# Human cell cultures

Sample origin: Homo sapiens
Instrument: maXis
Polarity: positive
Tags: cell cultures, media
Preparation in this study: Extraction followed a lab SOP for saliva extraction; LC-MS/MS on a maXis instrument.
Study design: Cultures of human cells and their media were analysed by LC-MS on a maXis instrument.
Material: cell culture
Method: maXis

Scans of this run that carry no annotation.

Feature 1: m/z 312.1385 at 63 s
≤ 5 %:
98.063, 112.078, 145.052, 182.083, 203.109
5–25 %:
86.060, 99.046, 110.062, 114.035, 114.050, 158.083, 161.046, 177.105, 186.084, 204.095, 217.066, 221.126, 246.123, 263.147, 299.126
25–60 %:
176.092
> 60 %:
160.044

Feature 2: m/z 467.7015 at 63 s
5–25 %:
130.090, 176.092, 186.089, 221.125, 229.091, 264.150, 276.100, 299.128, 320.131, 321.142, 365.170, 379.166, 407.190, 438.222, 439.238, 451.190, 460.189
25–60 %:
246.125, 459.189, 459.701
> 60 %:
263.146, 458.690

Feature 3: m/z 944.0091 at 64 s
25–60 %:
241.081, 263.139, 409.206, 478.043, 536.210, 609.006, 675.916, 705.910, 871.955
> 60 %:
175.119, 205.093, 227.079, 247.111, 249.063, 383.128, 426.942, 434.115, 510.087, 611.025, 700.656, 734.030, 760.153

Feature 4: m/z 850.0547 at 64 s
5–25 %:
130.071, 188.070, 205.091, 213.908, 401.958, 408.184, 431.936, 444.773, 451.963, 505.086, 531.114, 543.962, 595.702, 635.956, 675.952, 676.999, 693.996, 721.135, 759.000, 808.991, 810.630
> 60 %:
807.993

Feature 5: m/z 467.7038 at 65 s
5–25 %:
107.065, 110.060, 160.043, 179.105, 186.089, 221.125, 246.121, 264.149, 286.120, 320.139, 321.132, 379.174, 407.200, 438.216, 440.212, 458.796, 459.691, 462.207
25–60 %:
176.093, 263.146
> 60 %:
458.690, 459.191

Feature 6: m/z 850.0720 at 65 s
5–25 %:
189.072, 228.083, 228.114, 246.925, 264.151, 318.097, 395.984, 412.926, 430.954, 451.941, 471.961, 485.653, 504.920, 543.942, 675.960, 689.610, 713.611, 729.878, 808.989, 809.029
25–60 %:
227.079
> 60 %:
808.012

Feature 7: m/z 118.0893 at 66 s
5–25 %:
117.984
25–60 %:
117.057
> 60 %:
118.064, 118.088

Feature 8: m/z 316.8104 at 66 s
5–25 %:
99.043, 127.063, 145.049, 159.931, 229.087, 239.141, 245.141, 299.117, 310.806
25–60 %:
101.063, 136.936, 158.082, 161.048, 187.092, 204.095, 263.798, 308.167
> 60 %:
160.041, 176.091, 246.118, 263.142, 316.811

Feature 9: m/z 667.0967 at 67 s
≤ 5 %:
621.862, 633.964
5–25 %:
186.963, 203.052, 205.108, 232.921, 287.948, 333.039, 341.021, 357.106, 371.984, 373.971, 391.986, 393.974, 463.105, 475.980, 540.030, 559.033, 572.010, 608.353, 623.015
> 60 %:
622.032

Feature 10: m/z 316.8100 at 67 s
≤ 5 %:
162.033
5–25 %:
86.062, 99.044, 110.058, 114.037, 158.079, 177.098, 190.113, 200.096, 203.116, 221.128, 228.129, 245.131, 246.120, 258.112, 263.790, 299.126, 308.154, 310.809
25–60 %:
263.145
> 60 %:
160.044, 176.092

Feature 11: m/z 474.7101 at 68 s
5–25 %:
141.056, 158.069, 160.051, 204.099, 208.096, 211.084, 212.095, 218.106, 221.128, 290.117, 320.136, 433.185, 438.212, 440.238, 457.691, 459.710, 465.706
25–60 %:
263.148, 459.184, 459.676
> 60 %:
176.093, 458.690

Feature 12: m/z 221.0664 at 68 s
5–25 %:
185.087
25–60 %:
90.060, 187.100
> 60 %:
186.089

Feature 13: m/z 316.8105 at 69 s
5–25 %:
86.060, 107.074, 110.067, 112.077, 114.038, 115.037, 144.068, 161.042, 162.043, 204.096, 245.130, 246.126, 264.143, 276.106, 302.110, 316.807
25–60 %:
176.093, 186.085, 221.123, 229.095, 263.153
> 60 %:
160.044

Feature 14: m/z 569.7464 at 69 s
5–25 %:
99.069, 177.100, 182.078, 186.082, 205.103, 246.119, 248.031, 365.167, 379.159, 407.183, 421.175, 421.203, 438.210, 459.190, 459.691, 459.776, 467.694, 468.196, 469.227
25–60 %:
176.093, 263.148
> 60 %:
458.690

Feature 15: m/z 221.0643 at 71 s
25–60 %:
160.062, 203.126
> 60 %:
185.082, 186.096, 203.955

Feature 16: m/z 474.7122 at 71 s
5–25 %:
158.087, 160.043, 188.072, 205.100, 217.102, 243.106, 262.135, 304.128, 320.135, 352.155, 407.673, 438.202, 450.186, 459.674, 460.204, 474.715
25–60 %:
176.092, 246.124, 263.147, 379.177, 459.201
> 60 %:
458.691

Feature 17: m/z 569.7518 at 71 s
5–25 %:
114.098, 128.069, 160.048, 167.156, 221.124, 255.037, 263.145, 264.154, 277.101, 334.073, 365.134, 368.177, 379.176, 407.212, 425.194, 459.681, 468.180, 512.592
25–60 %:
176.093, 467.695
> 60 %:
458.687, 459.197

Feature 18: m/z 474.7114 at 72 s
≤ 5 %:
204.107, 296.002
5–25 %:
140.071, 158.083, 186.089, 188.068, 200.055, 205.096, 221.123, 245.134, 246.116, 254.115, 263.149, 320.130, 438.217, 439.231, 449.710, 459.689, 466.696
25–60 %:
176.094, 459.197
> 60 %:
458.688

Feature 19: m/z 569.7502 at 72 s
5–25 %:
158.085, 228.111, 243.039, 245.141, 247.139, 249.301, 303.158, 325.013, 379.166, 379.184, 425.195, 438.207, 440.215, 467.692, 495.054
25–60 %:
140.074, 160.046, 263.142, 330.141, 468.189
> 60 %:
458.691, 459.187

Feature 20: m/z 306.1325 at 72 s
5–25 %:
140.075, 158.080, 176.071, 177.091, 179.097, 188.075, 205.085, 218.106, 261.047, 264.148, 286.124, 287.993, 299.118, 301.880
25–60 %:
204.097, 218.018, 263.146, 292.143
> 60 %:
160.045, 176.094

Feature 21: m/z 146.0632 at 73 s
≤ 5 %:
130.065
5–25 %:
110.008, 118.072, 119.068, 127.036, 128.953, 130.047, 130.088
> 60 %:
146.061

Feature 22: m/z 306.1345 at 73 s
5–25 %:
98.061, 99.042, 110.064, 122.061, 130.063, 145.055, 146.060, 158.081, 161.032, 174.056, 186.084, 189.070, 205.104, 219.023, 221.135, 224.069, 228.996, 236.015, 263.139, 276.925
25–60 %:
176.094
> 60 %:
160.043

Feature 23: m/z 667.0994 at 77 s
5–25 %:
198.899, 225.109, 228.112, 237.047, 287.936, 333.958, 351.963, 379.161, 393.977, 411.985, 415.974, 427.124, 438.181, 459.180, 468.936, 481.683, 558.006, 623.033, 623.347, 625.044, 660.020
> 60 %:
622.032

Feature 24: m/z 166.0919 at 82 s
5–25 %:
121.086
> 60 %:
120.084

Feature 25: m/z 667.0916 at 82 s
≤ 5 %:
480.732, 626.892
5–25 %:
176.097, 225.940, 263.160, 287.945, 310.024, 312.009, 334.928, 391.982, 437.923, 458.675, 477.991, 540.004, 558.024, 623.009, 623.052, 626.386, 626.622, 630.177, 652.848
> 60 %:
622.039

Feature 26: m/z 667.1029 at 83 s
≤ 5 %:
212.907, 407.865, 639.339
5–25 %:
218.072, 255.035, 265.956, 268.925, 268.993, 275.935, 335.962, 365.170, 420.890, 478.010, 502.208, 540.002, 558.029, 623.036, 626.072, 635.325, 647.794
> 60 %:
622.036

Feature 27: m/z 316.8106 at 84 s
5–25 %:
98.057, 101.062, 115.040, 144.065, 161.048, 187.095, 203.121, 204.098, 210.897, 221.120, 228.118, 229.091, 245.140, 264.147, 299.119, 315.192
25–60 %:
114.038, 176.093, 186.086
> 60 %:
160.043, 246.121, 263.147

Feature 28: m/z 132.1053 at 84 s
5–25 %:
113.859, 129.669
> 60 %:
86.098, 132.104

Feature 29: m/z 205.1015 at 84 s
≤ 5 %:
97.984
5–25 %:
87.048, 135.955, 143.079, 159.090, 163.081, 176.088, 181.952, 189.077
25–60 %:
146.058
> 60 %:
188.070

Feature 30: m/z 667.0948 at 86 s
5–25 %:
203.980, 261.142, 263.138, 269.921, 284.858, 288.950, 333.941, 351.963, 352.947, 435.985, 455.980, 476.009, 519.999, 540.017, 566.281, 574.991, 614.924, 621.926, 622.087, 623.042, 630.876
> 60 %:
622.025

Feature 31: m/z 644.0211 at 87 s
5–25 %:
421.170, 597.233, 605.154
25–60 %:
450.019, 487.210, 497.785, 507.708, 512.149, 520.027, 557.171, 584.280
> 60 %:
176.091, 245.130, 344.054, 474.686, 537.633, 541.937, 550.103

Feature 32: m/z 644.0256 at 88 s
≤ 5 %:
126.116, 303.122
5–25 %:
176.096, 224.056, 288.069, 304.109, 308.778, 365.167, 497.702, 504.123, 572.645, 599.571
> 60 %:
644.018

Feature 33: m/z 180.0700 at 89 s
5–25 %:
106.041, 162.011
25–60 %:
180.066
> 60 %:
105.035

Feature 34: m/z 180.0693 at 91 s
≤ 5 %:
134.056, 157.970, 158.980, 162.071
5–25 %:
106.039, 122.093, 162.053, 165.093
25–60 %:
180.068
> 60 %:
105.035

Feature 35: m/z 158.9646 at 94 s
25–60 %:
76.037, 141.965, 149.990
> 60 %:
97.973, 128.948, 133.957, 134.060, 142.093, 142.960, 146.963

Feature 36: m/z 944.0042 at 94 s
≤ 5 %:
743.642, 824.931
5–25 %:
342.112, 429.848, 520.897, 622.040, 646.989, 745.815, 762.086, 777.017, 790.341, 844.821, 872.002
> 60 %:
943.991

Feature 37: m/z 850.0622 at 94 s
5–25 %:
238.966, 248.922, 275.078, 288.009, 330.990, 334.952, 359.949, 369.710, 386.909, 398.926, 405.920, 431.963, 439.212, 480.152, 523.960, 620.126, 622.046, 635.977
25–60 %:
809.005, 809.987, 850.060
> 60 %:
808.001

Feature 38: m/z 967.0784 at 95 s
5–25 %:
307.188, 316.957, 367.095, 453.946, 524.763, 554.010, 624.048, 644.007, 656.763, 675.970, 677.911, 718.561, 720.687, 727.780, 759.038, 922.998, 924.015
25–60 %:
115.092, 234.964, 348.974, 677.992
> 60 %:
922.003

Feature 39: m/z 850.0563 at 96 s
5–25 %:
299.932, 309.983, 348.967, 357.948, 420.777, 432.696, 451.959, 461.993, 523.968, 531.816, 592.012, 594.030, 607.815, 622.040, 626.676, 655.958, 707.955, 721.804, 808.992, 809.041
25–60 %:
675.986
> 60 %:
808.002

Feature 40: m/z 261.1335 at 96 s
5–25 %:
192.999
> 60 %:
116.998, 118.891, 189.171

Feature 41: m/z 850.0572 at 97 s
5–25 %:
223.110, 307.158, 359.729, 428.004, 432.944, 441.937, 452.939, 543.167, 557.827, 568.988, 582.295, 585.919, 602.049, 623.494, 626.027, 644.021, 695.981, 709.887, 735.168
25–60 %:
809.026, 850.049
> 60 %:
807.998

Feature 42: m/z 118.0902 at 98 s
≤ 5 %:
117.051
5–25 %:
117.962, 118.122
> 60 %:
118.085

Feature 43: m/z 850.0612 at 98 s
5–25 %:
210.925, 236.971, 247.002, 288.005, 297.928, 339.946, 360.798, 420.879, 428.842, 433.001, 451.954, 543.960, 545.922, 563.959, 580.834, 677.027, 689.264, 703.600, 808.994, 842.224
25–60 %:
850.053
> 60 %:
808.001

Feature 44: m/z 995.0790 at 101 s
5–25 %:
169.060, 232.932, 284.111, 321.929, 331.974, 418.743, 467.900, 488.746, 622.024, 677.980, 749.969, 770.059, 788.074, 789.966, 853.036, 921.922, 922.400, 922.967, 924.017, 991.899
25–60 %:
923.029
> 60 %:
922.004

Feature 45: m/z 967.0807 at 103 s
5–25 %:
319.926, 330.975, 337.930, 453.952, 523.971, 545.626, 546.045, 606.067, 622.028, 636.673, 649.737, 657.963, 675.971, 678.970, 802.276, 841.725, 905.893, 921.929, 924.006
25–60 %:
678.008, 923.023
> 60 %:
922.014

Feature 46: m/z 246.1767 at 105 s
25–60 %:
120.090, 189.075, 222.009
> 60 %:
85.030, 166.096, 187.097

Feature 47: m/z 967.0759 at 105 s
5–25 %:
210.087, 229.917, 282.917, 306.842, 496.072, 586.950, 596.301, 599.845, 600.081, 603.023, 611.886, 659.974, 758.720, 774.182, 838.047, 894.288, 922.999, 924.010
25–60 %:
339.951, 923.044
> 60 %:
922.007

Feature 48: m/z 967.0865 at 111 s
5–25 %:
237.123, 341.945, 424.099, 448.924, 480.207, 522.874, 538.862, 642.951, 644.012, 657.991, 660.772, 697.932, 703.842, 783.980, 789.961, 797.000, 840.936, 872.552, 924.027, 960.648
25–60 %:
923.022
> 60 %:
922.010

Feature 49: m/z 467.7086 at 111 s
5–25 %:
78.874, 176.069, 176.096, 186.084, 221.122, 263.146, 285.952, 376.231, 387.158, 387.680, 387.840, 388.175, 407.184, 408.204, 417.026, 432.858, 441.939, 450.183, 460.203, 462.491
25–60 %:
459.192
> 60 %:
458.692

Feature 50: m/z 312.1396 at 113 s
5–25 %:
82.068, 86.061, 99.042, 114.042, 158.081, 162.038, 176.071, 186.092, 203.120, 205.105, 217.070, 220.048, 246.121, 264.161, 299.125, 301.136, 306.133, 306.791, 310.181
25–60 %:
263.147
> 60 %:
160.043, 176.092

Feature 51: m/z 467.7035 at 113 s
5–25 %:
158.082, 176.094, 189.078, 302.143, 379.172, 389.174, 397.188, 439.214, 459.693
25–60 %:
110.061, 130.090, 198.078, 204.102, 220.044, 264.146, 338.102, 407.174, 438.211, 459.190
> 60 %:
160.045, 263.146, 458.692

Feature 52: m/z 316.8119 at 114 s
25–60 %:
83.068, 102.092, 117.060, 176.068, 194.985, 201.095, 204.097, 217.055, 235.140, 240.083, 276.107, 299.128, 315.029, 315.175
> 60 %:
176.098, 216.120

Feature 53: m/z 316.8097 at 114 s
5–25 %:
86.057
25–60 %:
97.053, 158.962, 160.059, 176.095, 205.195, 216.126, 281.169, 302.907, 315.097, 315.121
> 60 %:
98.062, 100.075, 149.064, 160.041, 161.047, 246.130, 260.170, 263.150, 315.181

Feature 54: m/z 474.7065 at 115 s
5–25 %:
187.156, 207.102, 238.107, 245.133, 246.123, 265.148, 286.106, 302.112, 337.100, 353.163, 365.159, 376.168, 376.875, 403.895, 459.705, 460.198
25–60 %:
158.083, 379.178, 439.193, 455.080
> 60 %:
458.688, 459.190

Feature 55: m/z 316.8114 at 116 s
5–25 %:
99.038, 100.083, 114.038, 116.076, 139.038, 142.033, 150.060, 161.044, 172.089, 177.097, 186.090, 190.105, 216.127, 220.107, 226.965, 229.088, 246.109, 263.146, 268.118, 300.117
25–60 %:
176.090
> 60 %:
160.045

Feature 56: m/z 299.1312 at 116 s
5–25 %:
124.083, 139.051, 150.063, 229.736, 236.036, 275.933
25–60 %:
99.048, 99.070, 109.028, 158.080, 160.069, 161.046, 162.062, 181.089, 187.100, 204.103, 221.131, 246.115, 261.084, 263.149, 264.145
> 60 %:
160.044

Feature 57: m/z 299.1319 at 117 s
≤ 5 %:
174.956, 278.056, 297.197
5–25 %:
97.038, 104.045, 109.103, 114.043, 153.090, 158.078, 162.038, 168.082, 176.094, 177.069, 189.071, 196.076, 203.117, 221.122, 226.076, 283.167
25–60 %:
299.129
> 60 %:
160.045, 263.147

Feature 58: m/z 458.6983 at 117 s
5–25 %:
146.079, 202.030, 247.130, 268.938, 352.071, 379.155, 402.930
25–60 %:
122.061, 226.876, 246.123, 263.147, 311.245, 328.044, 331.215, 338.108, 379.674, 380.179, 406.945, 407.187, 408.187
> 60 %:
160.041, 218.068

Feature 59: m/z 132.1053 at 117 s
25–60 %:
87.100
> 60 %:
86.096, 113.962, 132.103

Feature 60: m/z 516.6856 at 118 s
≤ 5 %:
460.209
5–25 %:
217.068, 221.127, 284.859, 295.110, 306.838, 347.156, 355.888, 425.866, 426.813, 436.698, 463.516
25–60 %:
218.109, 248.131, 432.212, 458.694, 459.689
> 60 %:
263.147, 407.189, 459.180
